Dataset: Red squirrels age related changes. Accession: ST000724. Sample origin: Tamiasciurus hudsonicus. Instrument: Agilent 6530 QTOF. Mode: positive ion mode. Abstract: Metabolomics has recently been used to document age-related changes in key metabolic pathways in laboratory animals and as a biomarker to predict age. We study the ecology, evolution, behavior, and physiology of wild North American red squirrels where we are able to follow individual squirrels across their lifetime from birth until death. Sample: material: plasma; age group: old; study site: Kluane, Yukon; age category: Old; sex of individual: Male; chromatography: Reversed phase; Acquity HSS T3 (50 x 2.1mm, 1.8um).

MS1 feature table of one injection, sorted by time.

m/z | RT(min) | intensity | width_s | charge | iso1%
277.216 | 21.71 | 1.5e4 | 4 | 1 | 20
351.187 | 21.71 | 7.5e3 | 3 | - | -
313.238 | 21.71 | 7.3e3 | 4 | 1 | 22
237.185 | 21.72 | 1.0e4 | 4 | 1 | 18
293.209 | 21.72 | 7.9e3 | 4 | - | -
513.324 | 21.74 | 3.9e3 | 4 | - | -
373.237 | 21.74 | 3.8e3 | 4 | - | -
437.302 | 21.74 | 3.8e3 | 5 | - | -
491.278 | 21.75 | 5.6e3 | 3 | - | -
477.290 | 21.75 | 5.4e3 | 3 | - | -
471.308 | 21.75 | 4.8e3 | 3 | 1 | 30
425.236 | 21.75 | 4.2e3 | 3 | - | -
498.263 | 21.75 | 4.1e3 | 3 | - | -
459.309 | 21.75 | 3.3e3 | 4 | - | -
225.185 | 21.75 | 3.2e3 | 3 | - | -
476.279 | 21.76 | 1.5e4 | 3 | - | -
239.165 | 21.76 | 6.0e3 | 5 | 1 | 22
485.323 | 21.76 | 4.1e3 | 5 | 1 | 35
433.272 | 21.76 | 3.7e3 | 2 | - | -
261.148 | 21.76 | 3.6e3 | 3 | - | -
116.986 | 21.76 | 3.5e3 | 30 | - | -
452.371 | 21.76 | 3.5e3 | 3 | - | -
489.316 | 21.76 | 3.2e3 | 8 | - | -
145.954 | 21.76 | 5.0e3 | 26 | - | -
143.959 | 21.77 | 1.3e4 | 26 | - | -
494.325 | 21.77 | 1.2e4 | 7 | - | -
323.228 | 21.77 | 6.2e3 | 4 | - | -
186.981 | 21.77 | 4.6e3 | 23 | - | -
351.250 | 21.78 | 5.4e3 | 3 | - | -
403.249 | 21.78 | 4.5e3 | 6 | - | -
433.285 | 21.78 | 3.9e3 | 6 | - | -
387.282 | 21.78 | 3.6e3 | 5 | - | -
111.117 | 21.79 | 1.4e4 | 3 | 1 | 9
405.298 | 21.79 | 1.3e4 | 4 | 1 | 29
577.407 | 21.79 | 1.2e4 | 4 | 1 | 36
723.515 | 21.79 | 8.7e3 | 3 | 1 | 48
168.098 | 21.79 | 4.6e3 | 3 | - | -
537.416 | 21.79 | 3.3e3 | 2 | - | -
595.414 | 21.79 | 3.0e3 | 3 | - | -
287.222 | 21.80 | 7.9e3 | 4 | 1 | 23
311.223 | 21.80 | 3.7e3 | 6 | - | -
167.013 | 21.80 | 3.0e3 | 31 | - | -
807.573 | 21.81 | 1.1e4 | 3 | 1 | 55
785.591 | 21.81 | 5.6e3 | 3 | 1 | 58
375.285 | 21.81 | 4.9e3 | 3 | - | -
331.226 | 21.81 | 4.5e3 | 5 | - | -
445.301 | 21.81 | 4.3e3 | 5 | 1 | 33
461.316 | 21.81 | 4.3e3 | 4 | - | -
411.323 | 21.81 | 3.8e3 | 4 | - | -
447.282 | 21.81 | 3.8e3 | 5 | - | -
483.304 | 21.81 | 3.7e3 | 3 | - | -
410.326 | 21.82 | 1.1e4 | 4 | - | -
557.441 | 21.82 | 1.1e4 | 3 | 1 | 36
713.531 | 21.82 | 6.0e3 | 3 | 1 | 52
305.243 | 21.82 | 5.1e3 | 6 | - | -
475.282 | 21.82 | 5.1e3 | 3 | - | -
369.383 | 21.82 | 4.5e3 | 4 | 1 | 28
474.261 | 21.83 | 1.4e4 | 3 | - | -
641.471 | 21.83 | 1.2e4 | 3 | - | -
239.133 | 21.83 | 1.1e4 | 3 | - | -
327.151 | 21.83 | 9.7e3 | 4 | 1 | 24
439.308 | 21.83 | 8.9e3 | 3 | - | -
365.213 | 21.83 | 8.0e3 | 2 | - | -
367.228 | 21.83 | 7.5e3 | 3 | - | -
285.138 | 21.83 | 6.4e3 | 4 | - | -
327.227 | 21.83 | 5.4e3 | 3 | - | -
657.436 | 21.83 | 5.3e3 | 2 | 1 | 38
402.240 | 21.83 | 5.3e3 | 3 | - | -
383.216 | 21.83 | 5.3e3 | 2 | - | -
639.456 | 21.83 | 5.0e3 | 2 | 1 | 38
307.227 | 21.83 | 4.7e3 | 10 | - | -
356.275 | 21.83 | 4.0e3 | 4 | - | -
603.420 | 21.83 | 3.7e3 | 2 | - | -
772.543 | 21.83 | 3.6e3 | 3 | - | -
430.385 | 21.83 | 3.3e3 | 3 | - | -
506.324 | 21.84 | 1.2e4 | 4 | 1 | 36
355.182 | 21.84 | 9.6e3 | 4 | - | -
394.208 | 21.84 | 8.3e3 | 3 | - | -
635.454 | 21.84 | 8.2e3 | 3 | 1 | 42
528.308 | 21.84 | 8.1e3 | 3 | 1 | 41
597.402 | 21.84 | 6.6e3 | 3 | - | -
298.133 | 21.84 | 6.2e3 | 4 | 1 | 18
564.309 | 21.84 | 5.9e3 | 3 | - | -
296.131 | 21.84 | 5.5e3 | 4 | - | -
353.177 | 21.84 | 4.5e3 | 5 | - | -
245.225 | 21.84 | 4.1e3 | 3 | - | -
347.220 | 21.84 | 3.9e3 | 7 | - | -
185.152 | 21.84 | 3.4e3 | 4 | - | -
653.427 | 21.84 | 3.3e3 | 3 | - | -
355.179 | 21.85 | 8.9e3 | 4 | 1 | 25
598.268 | 21.85 | 5.9e3 | 4 | - | -
854.522 | 21.85 | 4.2e3 | 3 | 1 | 65
860.535 | 21.85 | 4.0e3 | 3 | 1 | 60
314.267 | 21.85 | 3.7e3 | 4 | - | -
455.325 | 21.86 | 7.8e3 | 2 | - | -
897.570 | 21.86 | 4.6e3 | 4 | 1 | 58
602.278 | 21.86 | 3.9e3 | 5 | 1 | 44
426.756 | 21.86 | 3.9e3 | 4 | - | -
104.107 | 21.86 | 3.0e3 | 6 | - | -
556.281 | 21.86 | 6.1e3 | 4 | 1 | 41
902.516 | 21.86 | 4.5e3 | 4 | - | -
459.745 | 21.86 | 4.4e3 | 3 | 2 | 45
482.325 | 21.87 | 2.0e4 | 4 | 1 | 28
795.954 | 21.87 | 2.0e4 | 3 | 2 | 89
546.285 | 21.87 | 1.2e4 | 3 | 2 | 59
547.284 | 21.87 | 7.9e3 | 3 | 2 | 55
798.961 | 21.87 | 7.8e3 | 3 | 2 | 93
545.285 | 21.87 | 6.2e3 | 3 | 2 | 65
286.625 | 21.87 | 5.2e3 | 5 | 2 | 37
804.942 | 21.87 | 4.5e3 | 3 | 2 | 87
544.780 | 21.87 | 3.6e3 | 3 | - | -
287.626 | 21.88 | 9.8e3 | 4 | 2 | 30
504.306 | 21.88 | 6.7e3 | 6 | 1 | 35
286.125 | 21.88 | 3.8e3 | 3 | - | -
993.596 | 21.89 | 8.8e3 | 2 | 1 | 56
525.298 | 21.90 | 5.1e3 | 4 | 2 | 59
516.776 | 21.90 | 3.5e3 | 3 | - | -
498.261 | 21.91 | 2.0e4 | 3 | 1 | 28
257.616 | 21.91 | 4.6e3 | 3 | - | -
293.213 | 21.91 | 4.2e3 | 5 | - | -
379.217 | 21.92 | 2.1e4 | 3 | - | -
396.242 | 21.92 | 1.1e4 | 3 | - | -
337.211 | 21.92 | 6.5e3 | 4 | - | -
239.200 | 21.92 | 6.0e3 | 4 | - | -
433.295 | 21.92 | 4.8e3 | 2 | 1 | 42
237.149 | 21.92 | 4.5e3 | 3 | - | -
389.305 | 21.93 | 1.3e4 | 3 | 1 | 33
701.424 | 21.93 | 8.7e3 | 3 | 1 | 44
570.284 | 21.93 | 3.7e3 | 3 | - | -
266.639 | 21.94 | 8.5e3 | 5 | - | -
368.279 | 21.94 | 7.4e3 | 4 | - | -
351.251 | 21.94 | 6.9e3 | 5 | 1 | 21
485.322 | 21.94 | 5.6e3 | 6 | 1 | 36
365.267 | 21.94 | 5.3e3 | 3 | - | -
195.133 | 21.94 | 5.1e3 | 4 | - | -
309.229 | 21.94 | 5.1e3 | 4 | - | -
315.233 | 21.94 | 4.5e3 | 4 | - | -
269.239 | 21.94 | 3.2e3 | 3 | - | -
305.247 | 21.95 | 1.4e4 | 5 | 1 | 21
291.197 | 21.95 | 8.2e3 | 3 | - | -
389.209 | 21.95 | 2.9e3 | 2 | - | -
453.300 | 21.96 | 1.1e4 | 3 | 1 | 29
455.285 | 21.96 | 9.2e3 | 5 | 1 | 31
491.314 | 21.96 | 3.8e3 | 2 | 1 | 35
454.381 | 21.96 | 3.3e3 | 3 | - | -
503.332 | 21.96 | 3.1e3 | 4 | - | -
335.195 | 21.97 | 1.5e4 | 3 | 1 | 18
435.307 | 21.97 | 8.7e3 | 5 | 1 | 35
317.211 | 21.97 | 8.1e3 | 3 | - | -
353.165 | 21.97 | 7.8e3 | 3 | - | -
311.258 | 21.97 | 7.5e3 | 3 | - | -
168.099 | 21.97 | 5.9e3 | 3 | - | -
637.438 | 21.97 | 4.9e3 | 3 | 1 | 50
631.422 | 21.97 | 4.4e3 | 2 | - | -
475.305 | 21.97 | 4.4e3 | 6 | - | -
489.320 | 21.97 | 4.1e3 | 6 | - | -
277.215 | 21.97 | 3.7e3 | 7 | - | -
328.282 | 21.97 | 3.3e3 | 3 | - | -
341.263 | 21.98 | 6.8e3 | 4 | - | -
473.288 | 21.98 | 6.4e3 | 2 | 1 | 33
345.240 | 21.98 | 4.7e3 | 5 | - | -
427.766 | 21.99 | 6.8e3 | 3 | 2 | 52
892.566 | 21.99 | 4.2e3 | 4 | 1 | 58
600.283 | 21.99 | 3.9e3 | 4 | 1 | 31
499.375 | 21.99 | 3.5e3 | 3 | - | -
861.473 | 21.99 | 3.1e3 | 4 | - | -
976.625 | 22.00 | 9.5e3 | 3 | 1 | 57
992.619 | 22.00 | 4.6e3 | 2 | 1 | 60
288.634 | 22.01 | 1.5e4 | 4 | 2 | 33
798.977 | 22.01 | 1.3e4 | 3 | 2 | 89
801.985 | 22.01 | 1.1e4 | 3 | 2 | 90
548.302 | 22.01 | 8.8e3 | 3 | 2 | 68
289.632 | 22.01 | 6.7e3 | 4 | 1 | 23
287.633 | 22.01 | 6.4e3 | 4 | 2 | 32
604.292 | 22.01 | 5.0e3 | 4 | - | -
270.281 | 22.01 | 4.1e3 | 3 | - | -
558.299 | 22.01 | 3.6e3 | 3 | - | -
807.965 | 22.01 | 3.6e3 | 3 | 2 | 84
560.300 | 22.02 | 4.2e3 | 4 | 1 | 55
813.979 | 22.02 | 3.8e3 | 3 | 2 | 98
551.311 | 22.03 | 1.1e4 | 3 | 2 | 61
997.622 | 22.03 | 5.9e3 | 3 | 1 | 64
301.216 | 22.03 | 4.9e3 | 4 | - | -
375.251 | 22.03 | 4.3e3 | 5 | 1 | 26
559.300 | 22.03 | 3.2e3 | 5 | 2 | 43
963.633 | 22.03 | 3.2e3 | 2 | - | -
500.276 | 22.04 | 1.5e4 | 4 | - | -
260.639 | 22.04 | 1.2e4 | 4 | 2 | 29
361.237 | 22.04 | 6.6e3 | 3 | - | -
501.287 | 22.04 | 5.3e3 | 3 | - | -
532.311 | 22.04 | 4.5e3 | 2 | - | -
530.293 | 22.04 | 3.7e3 | 3 | 2 | 59
590.323 | 22.05 | 1.5e4 | 4 | 1 | 34
382.272 | 22.05 | 1.2e4 | 4 | - | -
619.419 | 22.05 | 1.0e4 | 4 | 1 | 46
300.633 | 22.05 | 5.4e3 | 4 | 2 | 49
258.624 | 22.05 | 5.1e3 | 3 | - | -
563.310 | 22.05 | 4.6e3 | 3 | 2 | 66
418.386 | 22.05 | 3.9e3 | 3 | - | -
541.303 | 22.05 | 3.5e3 | 2 | - | -
